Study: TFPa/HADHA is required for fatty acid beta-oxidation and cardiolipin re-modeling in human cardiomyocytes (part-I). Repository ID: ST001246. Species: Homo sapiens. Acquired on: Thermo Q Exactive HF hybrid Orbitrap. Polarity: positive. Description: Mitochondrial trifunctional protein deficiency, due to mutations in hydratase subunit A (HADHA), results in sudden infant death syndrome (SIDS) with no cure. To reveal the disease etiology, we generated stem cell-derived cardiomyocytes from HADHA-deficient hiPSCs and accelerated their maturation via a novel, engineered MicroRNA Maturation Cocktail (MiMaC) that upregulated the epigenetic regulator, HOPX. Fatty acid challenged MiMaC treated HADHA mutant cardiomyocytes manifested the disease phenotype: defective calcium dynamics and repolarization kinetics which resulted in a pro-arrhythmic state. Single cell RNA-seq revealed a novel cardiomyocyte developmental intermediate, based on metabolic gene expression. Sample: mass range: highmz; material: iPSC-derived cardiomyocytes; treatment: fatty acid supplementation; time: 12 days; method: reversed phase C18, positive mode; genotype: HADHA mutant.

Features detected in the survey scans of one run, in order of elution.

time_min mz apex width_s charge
5.88 1888.8780 1.1e5 6 1
5.88 1909.8985 1.1e5 4 -
5.88 1381.0770 1.0e5 4 -
5.88 1924.8884 9.5e4 6 -
5.89 1377.8552 3.0e5 4 1
5.89 1553.1978 2.8e5 3 1
5.89 1434.0969 2.7e5 4 1
5.89 1876.8738 2.4e5 3 1
5.89 1443.1024 2.2e5 3 -
5.89 1415.0024 2.0e5 4 1
5.89 1851.3684 2.0e5 2 -
5.89 1816.8492 1.9e5 3 -
5.89 1874.8718 1.8e5 4 2
5.89 1868.3818 1.5e5 5 -
5.89 1840.8627 1.4e5 3 2
5.89 1702.2642 1.3e5 4 -
5.89 1921.3850 1.2e5 5 1
5.90 1571.2437 6.6e5 4 1
5.90 1624.2209 6.4e5 4 1
5.90 1535.1492 3.7e5 3 -
5.90 1454.3065 3.6e5 3 1
5.90 1901.8966 2.6e5 5 -
5.90 1865.8749 2.0e5 4 2
5.90 1900.3941 1.9e5 3 1
5.90 1623.2696 1.8e5 3 -
5.90 1323.8504 1.6e5 4 -
5.90 1518.2647 1.6e5 3 -
5.90 1877.3672 1.2e5 4 2
5.90 1912.3717 9.9e4 3 -
5.90 1485.1137 6.2e5 5 1
5.90 1579.1794 2.6e5 3 1
5.90 1879.3755 2.0e5 6 -
5.91 1879.8791 2.0e5 4 1
5.91 1855.8781 1.6e5 4 -
5.91 1515.5872 1.6e5 2 -
5.91 1855.3734 1.6e5 3 1
5.92 1891.3704 4.3e5 4 2
5.92 1504.3975 4.2e5 3 1
5.92 1896.3916 2.8e5 3 -
5.92 1904.3909 2.2e5 4 2
5.92 1902.8747 1.9e5 3 -
5.92 1900.3828 1.7e5 7 2
5.92 1890.3807 1.5e5 3 -
5.92 1351.8453 8.0e4 4 -
5.93 1514.3724 5.9e5 3 1
5.93 1329.8628 4.5e5 4 1
5.93 1487.1873 4.4e5 5 1
5.93 1881.3883 2.0e5 4 -
5.93 1598.1456 1.9e5 3 -
5.93 1481.2092 1.1e5 3 -
5.93 1239.8248 9.7e4 6 -
5.93 1647.1764 6.9e4 5 -
5.94 1909.4048 2.6e5 2 1
5.94 1499.9199 1.2e5 3 -
5.95 1535.2060 5.6e5 4 -
5.95 1515.2560 4.0e5 3 1
5.95 1502.0862 3.8e5 7 1
5.95 1896.9008 3.5e5 3 1
5.95 1620.1569 3.2e5 5 1
5.95 1501.1337 2.6e5 2 -
5.95 1897.3938 2.4e5 4 -
5.95 1905.8964 2.2e5 6 -
5.95 1913.9061 2.1e5 3 -
5.95 1910.8992 1.8e5 6 -
5.95 1524.4162 4.7e5 3 1
5.95 1902.9170 3.3e5 2 -
5.95 1525.3021 2.9e5 3 -
5.95 1918.9173 2.1e5 2 -
5.95 1921.9136 1.6e5 3 1
5.95 1890.4123 9.4e4 2 2
5.96 1919.4087 2.2e5 4 -
5.96 1525.6345 2.0e5 3 -
5.96 1926.4270 1.9e5 2 1
5.96 1917.4121 1.9e5 3 -
5.96 1538.6431 1.8e5 3 1
5.96 1885.3874 1.4e5 3 -
5.97 1914.4190 2.1e5 4 1
5.97 1509.2065 2.0e5 4 -
5.97 1944.4569 1.9e5 2 -
5.97 1926.9294 1.7e5 2 -
5.97 1889.9203 1.6e5 4 -
5.97 1489.1244 1.6e5 3 -
5.97 1920.9396 1.6e5 4 -
5.97 1941.9432 1.4e5 2 1
5.97 1929.9286 1.3e5 2 1
5.98 1512.1245 6.9e5 3 1
5.98 1547.1456 6.4e5 3 -
5.98 1570.1289 5.4e5 3 1
5.98 1550.4371 4.5e5 4 1
5.98 1581.1565 4.3e5 3 -
5.98 1588.1508 3.3e5 3 1
5.98 1605.1760 2.4e5 3 -
5.98 1948.9645 2.3e5 3 -
5.98 1561.6895 2.1e5 2 1
5.98 1576.6740 2.0e5 4 -
5.98 1931.4487 1.9e5 4 1
5.98 1550.5069 1.7e5 3 -
5.98 1932.9440 1.7e5 2 -
5.98 1564.6577 1.5e5 3 1
5.98 1942.4490 1.4e5 4 -
5.98 1952.4468 1.3e5 4 -
5.98 1934.9413 1.2e5 3 -
5.98 1543.6663 1.1e5 2 -
5.99 1572.6803 2.1e5 3 -
5.99 1954.9488 1.9e5 8 -
6.00 1522.1916 3.0e5 4 -
6.00 1567.6696 2.1e5 3 1
6.00 1949.4624 1.8e5 3 1
6.00 1947.4495 1.1e5 5 -
6.01 1585.6922 3.3e5 3 1
6.01 1574.7052 2.9e5 3 1
6.01 1216.4317 2.4e5 3 -
6.01 1949.9542 1.7e5 4 2
6.01 1578.6784 1.7e5 4 1
6.01 1961.4726 1.6e5 5 2
6.01 1277.8394 1.2e5 3 -
6.01 1630.1789 4.6e5 4 1
6.01 1621.2565 3.9e5 3 1
6.01 1980.5110 3.6e5 2 -
6.01 1610.7317 2.7e5 2 -
6.01 1979.4812 2.7e5 6 -
6.01 1951.9767 2.3e5 3 1
6.01 1972.4852 2.1e5 4 1
6.01 1557.6890 2.1e5 3 1
6.01 1678.2733 2.1e5 4 -
6.01 1945.4668 2.0e5 6 -
6.01 1613.6972 2.0e5 3 1
6.01 1982.9861 1.9e5 4 -
6.01 1946.9626 1.9e5 5 -
6.01 1216.9273 1.5e5 2 2
6.01 1680.2808 1.2e5 3 -
6.02 1993.0102 6.2e5 2 1
6.02 1992.5125 6.1e5 2 -
6.02 1565.1624 4.8e5 3 -
6.02 1982.5155 4.0e5 3 -
6.02 1994.5087 4.0e5 3 -
6.02 1251.8297 3.6e5 3 1
6.02 1534.2075 3.5e5 5 -
6.02 1580.6727 3.4e5 3 1
6.02 1978.9880 3.0e5 4 1
6.02 1966.4869 2.7e5 3 1
6.02 1986.9907 2.7e5 4 1
6.02 1596.7096 2.7e5 2 1
6.02 1952.4965 2.6e5 3 1
6.02 1966.9739 2.6e5 3 1
6.02 1589.6928 2.5e5 4 1
6.02 1628.1573 2.3e5 3 -
6.02 1955.9658 2.2e5 4 1
6.02 1595.6867 2.2e5 7 -
6.02 1597.2160 2.2e5 3 -
6.02 1984.4936 2.1e5 4 1
6.02 1536.2116 2.0e5 2 -
6.02 1972.9794 2.0e5 4 1
6.02 1998.5112 1.7e5 2 2
6.02 1960.9683 1.6e5 6 1
6.02 1463.0982 1.6e5 4 -
6.02 1922.4749 1.3e5 2 -
6.02 1629.6896 1.2e5 3 -
6.03 1576.5329 5.2e5 4 1
6.03 1625.2007 5.1e5 4 -
6.03 1602.6945 5.0e5 4 1
6.03 1986.0148 3.4e5 2 -
6.03 1546.1377 2.9e5 3 -
6.03 1997.9892 2.9e5 4 1
6.03 1988.4932 2.5e5 4 -
6.03 1996.5084 2.5e5 3 -
6.03 1984.9831 2.3e5 4 -
6.03 1577.6729 2.2e5 5 -
6.03 1209.3826 2.1e5 4 2
6.03 1201.3902 7.6e4 3 2
6.04 1612.7104 2.2e5 3 -
6.04 1592.6890 1.9e5 5 1
6.04 1958.4577 1.8e5 7 1
6.04 1620.6810 5.7e4 6 -
6.05 1976.9984 2.1e5 5 -
6.06 1989.9901 2.7e5 4 -
6.06 1993.4735 2.7e5 3 -
6.06 1977.4908 2.2e5 5 -
6.06 1983.4572 2.2e5 4 1
6.06 1977.9749 2.1e5 3 -
6.06 1570.6525 5.3e4 6 -
6.06 1658.2170 4.3e4 6 -
6.06 1980.4586 2.8e5 3 1
6.06 1989.4868 2.8e5 4 1
6.06 1606.6771 2.6e5 4 1
6.06 1593.6672 2.5e5 3 1
6.06 1987.4835 2.4e5 5 -
6.06 1353.8589 1.8e5 3 1
6.06 1208.8884 1.2e5 5 -
6.07 1640.1783 6.2e5 4 1
6.07 1979.9579 3.3e5 4 1
6.07 1283.8562 3.1e5 3 1
6.07 1982.9425 3.1e5 3 1
6.07 1971.9444 3.0e5 2 1
6.07 1987.9397 3.0e5 3 -
6.07 1678.2716 2.9e5 3 1
6.07 1971.4648 2.6e5 4 -
6.07 1958.9398 2.5e5 3 -
6.07 1638.1548 2.4e5 5 1
6.07 1969.9614 2.4e5 7 -
6.07 1573.1447 2.4e5 15 1
6.07 1992.9685 2.3e5 3 1
6.07 1584.6461 2.2e5 3 1
6.07 1995.9514 2.2e5 3 1
6.07 1610.6546 2.1e5 2 -
6.07 1967.4549 2.0e5 3 2
6.07 1622.1563 1.9e5 4 1
6.07 1585.4337 1.9e5 3 -
6.07 1965.9376 1.7e5 2 -
6.07 1583.6661 1.3e5 3 -
6.08 1536.1341 5.2e5 3 1
6.08 1636.2465 3.1e5 5 1
6.08 1660.2309 3.1e5 3 1
6.08 1969.4367 2.4e5 2 -
6.08 1975.4378 2.4e5 3 2
6.08 1996.4470 2.2e5 3 1
6.08 1598.6526 2.1e5 3 -
6.08 1472.1000 1.9e5 7 1
6.08 1504.1630 1.8e5 4 -
6.08 1636.1268 1.8e5 4 -
6.08 1961.4228 1.6e5 4 2
6.08 1566.3794 1.6e5 3 -
6.08 1964.4310 1.4e5 4 2
6.08 1948.9194 1.3e5 4 2
6.08 1950.9177 1.3e5 4 2
6.08 1601.6435 1.1e5 2 1
6.09 1486.1209 2.9e5 4 1
6.09 1985.9333 2.5e5 2 -
6.09 1553.1201 1.4e5 4 -
6.09 1998.9278 1.3e5 3 -
6.09 1621.1634 1.1e5 5 -
6.09 1957.2974 9.6e4 3 1
6.09 1205.7782 9.4e4 4 -
6.09 1954.4182 8.5e4 4 1
6.09 1664.1770 8.3e4 5 -
6.09 1666.1910 7.2e4 8 -
6.09 1263.8255 4.4e4 3 -
6.10 1588.6368 1.3e5 3 -
6.10 1600.1546 9.2e4 2 1
6.10 1585.6330 8.8e4 3 -
6.10 1600.6249 7.6e4 2 2
6.10 1999.4275 6.9e4 4 -
6.11 1969.9240 1.2e5 2 1
6.11 1970.4214 1.0e5 3 -
6.11 1939.4161 7.6e4 6 -
6.11 1612.6238 7.3e4 2 2
6.11 1576.6470 6.7e4 4 -
6.11 1592.6418 4.9e4 4 -
6.12 1952.9177 8.8e4 6 -
6.12 1966.9221 8.5e4 4 -
6.12 1965.4171 8.0e4 3 -
6.12 1935.9049 7.1e4 3 2
6.12 1925.4040 6.8e4 3 -
6.12 1563.6246 6.5e4 2 1
6.12 1204.7748 6.4e4 7 -
6.12 1574.6338 5.1e4 4 -
6.12 1518.1393 5.6e5 3 -
6.12 1427.1039 1.8e5 5 1
6.12 1612.1300 8.8e4 3 1
6.12 1944.4181 8.4e4 5 1
6.12 1947.9135 8.1e4 5 -
6.12 1941.4224 7.8e4 5 -
6.12 1929.4101 6.9e4 3 -
6.12 1628.1566 6.7e4 4 1
6.12 1932.8978 6.6e4 2 -
6.12 1979.4335 5.9e4 4 -
6.12 1550.6154 5.8e4 5 1
6.12 1595.6446 4.7e4 3 -
6.13 1453.1226 2.1e5 4 1
6.13 1534.0819 1.2e5 2 1
6.13 1256.0028 1.2e5 3 1
6.13 1596.2239 1.1e5 2 -
6.13 1495.0801 9.4e4 4 -
6.13 1948.4006 8.9e4 4 -
6.13 1933.4169 7.5e4 5 1
6.13 1968.8989 7.2e4 4 -
6.13 1921.3945 7.1e4 3 -
6.13 1938.9077 7.0e4 4 1
6.13 1955.9123 6.9e4 3 2
6.13 1436.1033 6.9e4 3 1
6.13 1926.9009 6.4e4 3 -
6.13 1953.4267 6.2e4 3 -
6.13 1578.6234 5.5e4 4 1
6.13 1561.6185 5.3e4 4 -
6.13 1626.2931 4.9e4 2 -
6.13 1583.6345 4.8e4 2 -
6.13 1395.8669 4.4e4 4 1
6.13 1447.0711 4.1e4 4 -
6.13 1560.0943 1.2e5 2 1
6.13 1445.0575 5.3e4 6 -
6.13 1553.6154 5.3e4 3 -
6.13 1912.8945 5.0e4 3 -
6.14 1462.0822 4.5e5 3 1
6.14 1530.1445 3.6e5 7 -
6.14 1575.1536 2.4e5 8 -
6.14 1612.2611 2.3e5 3 1
6.14 1209.7312 1.7e5 6 1
6.14 1552.1239 1.4e5 2 -
6.14 1482.1341 1.3e5 7 1
6.14 1638.2647 1.3e5 4 1
6.14 1448.1034 1.3e5 4 1
6.14 1596.1347 1.3e5 3 1
6.14 1570.1042 1.2e5 2 1
6.14 1484.0604 1.1e5 2 1
6.14 1555.1970 8.2e4 2 -
6.14 1914.3916 5.9e4 3 1
6.14 1571.6305 5.9e4 5 -
6.14 1471.0793 5.8e4 7 -
6.14 1542.6234 5.6e4 3 -
6.14 1560.6378 5.5e4 3 -
6.14 1283.0207 5.5e4 2 -
6.14 1898.8859 4.7e4 3 -
6.14 1566.6142 4.4e4 2 1
6.14 1545.6118 4.3e4 3 -
6.14 1907.2905 4.3e4 3 -
6.15 1205.0398 6.5e5 3 1
6.15 1520.0969 2.7e5 3 1
6.15 1578.1214 1.3e5 3 1
6.15 1586.1114 1.0e5 3 1
6.15 1350.1203 6.5e4 3 1
6.16 1567.1797 4.8e5 3 -
6.16 1558.1508 3.0e5 3 -
6.16 1377.1464 2.8e5 3 1
6.16 1402.1584 2.7e5 3 1
6.16 1497.1011 1.9e5 4 -
6.16 1286.0981 1.2e5 3 1
6.16 1511.0779 1.1e5 3 -
6.16 1624.1865 1.0e5 6 1
6.16 1410.1591 9.8e4 2 1
6.16 1479.1411 8.8e4 3 -
6.16 1399.1912 8.6e4 3 1
6.16 1282.0192 7.3e4 4 -
6.16 1303.8201 6.0e4 3 -
6.16 1551.6325 4.7e4 4 1
6.16 1419.8069 4.2e4 2 -
6.17 1556.1549 5.3e5 5 -
6.17 1488.0984 5.0e5 3 1
6.17 1592.1875 4.5e5 5 1
6.17 1375.8214 2.9e5 5 3
6.17 1376.8258 2.3e5 4 1
6.17 1600.1898 1.9e5 3 1
6.17 1580.2257 1.7e5 3 -
6.17 1618.2118 1.5e5 5 1
6.17 1480.1348 1.5e5 5 1
6.17 1554.1124 1.4e5 3 1
6.17 1940.9311 7.1e4 2 -
6.18 1546.1102 4.4e5 3 1
6.18 1344.1660 2.4e5 3 1
6.18 1281.8393 2.2e5 4 1
6.18 1257.0697 1.4e5 4 1
6.18 1940.4144 8.1e4 2 -
6.18 1573.6322 5.5e4 6 -
6.18 1644.2378 4.1e4 2 -
6.19 1576.2066 3.8e5 4 -
6.19 1334.0843 2.7e5 3 1
6.19 1583.1754 1.9e5 3 -
6.19 1342.0979 1.3e5 2 1
6.19 1361.0427 1.3e5 5 -
6.19 1319.8568 6.5e5 4 1
6.19 1551.1530 6.1e5 6 -
6.19 1312.1096 5.1e5 3 1
6.19 1578.2230 4.1e5 3 1
6.19 1354.8937 4.0e5 5 1
6.19 1557.2336 2.9e5 2 1
6.19 1320.1173 2.9e5 3 1
6.19 1536.0921 2.8e5 3 1
6.19 1328.8779 2.6e5 3 1
6.19 1902.9067 2.5e5 5 1
6.19 1349.8080 2.1e5 3 1
6.19 1545.1018 2.0e5 4 -
6.19 1534.6153 1.2e5 2 -
6.19 1928.9043 1.0e5 4 -
6.19 1935.9133 9.0e4 3 -
6.19 1485.1100 8.5e4 3 -
6.19 1930.9061 8.0e4 5 -
6.19 1338.1103 4.6e4 3 -
6.20 1506.1409 5.7e5 4 1
6.20 1565.1452 3.9e5 12 -
6.20 1462.1218 3.8e5 3 1
6.20 1293.8405 3.5e5 4 1
6.20 1903.3977 2.6e5 5 1
6.20 1599.1741 2.3e5 4 -
6.20 1920.9060 1.6e5 6 -
6.20 1868.9100 1.1e5 2 2
6.20 1934.3101 1.0e5 3 -
6.20 1872.9005 1.0e5 3 1
6.20 1421.0544 9.9e4 5 -
6.20 1457.1008 8.1e4 5 1
6.21 1899.4030 3.1e5 4 2
6.21 1879.9048 3.1e5 3 2
6.21 1518.6161 2.9e5 5 1
6.21 1492.3504 2.5e5 3 1
6.21 1515.6158 2.4e5 3 1
6.21 1491.9092 2.2e5 3 -
6.21 1907.4009 2.2e5 5 -
6.21 1911.4026 1.9e5 5 2
6.21 1875.9037 1.9e5 3 2
6.21 1537.1910 1.9e5 5 -
6.21 1526.6139 1.7e5 4 1
6.21 1507.6256 1.7e5 2 1
